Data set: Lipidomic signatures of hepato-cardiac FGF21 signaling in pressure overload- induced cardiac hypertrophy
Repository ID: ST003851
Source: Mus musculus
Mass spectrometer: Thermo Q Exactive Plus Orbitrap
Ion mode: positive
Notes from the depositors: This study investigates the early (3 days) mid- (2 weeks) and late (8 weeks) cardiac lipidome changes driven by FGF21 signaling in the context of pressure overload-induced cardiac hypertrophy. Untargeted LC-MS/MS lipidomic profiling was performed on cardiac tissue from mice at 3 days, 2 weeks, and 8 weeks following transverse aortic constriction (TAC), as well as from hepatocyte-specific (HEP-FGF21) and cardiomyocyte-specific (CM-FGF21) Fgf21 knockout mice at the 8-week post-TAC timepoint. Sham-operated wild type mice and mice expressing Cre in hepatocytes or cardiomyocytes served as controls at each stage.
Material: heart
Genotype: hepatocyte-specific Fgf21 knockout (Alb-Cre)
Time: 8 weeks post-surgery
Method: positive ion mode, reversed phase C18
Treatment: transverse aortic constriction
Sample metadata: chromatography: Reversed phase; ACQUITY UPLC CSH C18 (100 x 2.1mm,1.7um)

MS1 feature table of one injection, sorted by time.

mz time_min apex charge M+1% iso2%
237.1236 18.87 9.7e5 - - -
240.2152 18.90 1.1e6 - - -
346.2966 18.93 1.2e6 - - -
285.1809 18.93 1.1e6 - - -
307.2016 18.93 1.1e6 - - -
283.2016 18.93 1.1e6 - - -
304.2020 18.93 9.8e5 - - -
272.1970 18.93 8.8e5 - - -
308.1969 18.93 8.2e5 - - -
190.1594 18.95 1.3e6 - - -
280.1656 18.95 1.2e6 - - -
271.1653 18.95 1.2e6 - - -
208.1527 18.95 1.1e6 - - -
294.1812 18.95 1.0e6 - - -
298.2125 18.95 9.9e5 - - -
225.1235 18.98 1.3e6 - - -
293.1972 18.98 1.2e6 - - -
290.1864 18.98 1.2e6 - - -
279.1815 18.98 1.2e6 - - -
228.1344 18.98 1.2e6 - - -
285.2073 18.98 1.1e6 - - -
159.1130 18.98 1.1e6 - - -
319.2606 19.01 1.3e6 - - -
307.2129 19.01 1.2e6 - - -
170.1290 19.01 1.2e6 - - -
315.2543 19.01 1.1e6 - - -
305.2450 19.01 1.0e6 - - -
245.1761 19.04 1.1e6 - - -
171.1130 19.04 1.1e6 - - -
256.1656 19.04 8.7e5 - - -
250.1663 19.12 1.0e6 - - -
186.1683 19.12 8.3e5 - - -
228.1784 19.21 5.3e5 - - -
233.1287 19.40 4.4e5 - - -
151.1120 19.43 4.1e5 - - -
253.2104 19.43 4.0e5 - - -
396.3322 19.65 4.2e5 - - -
331.2492 19.68 3.7e5 - - -
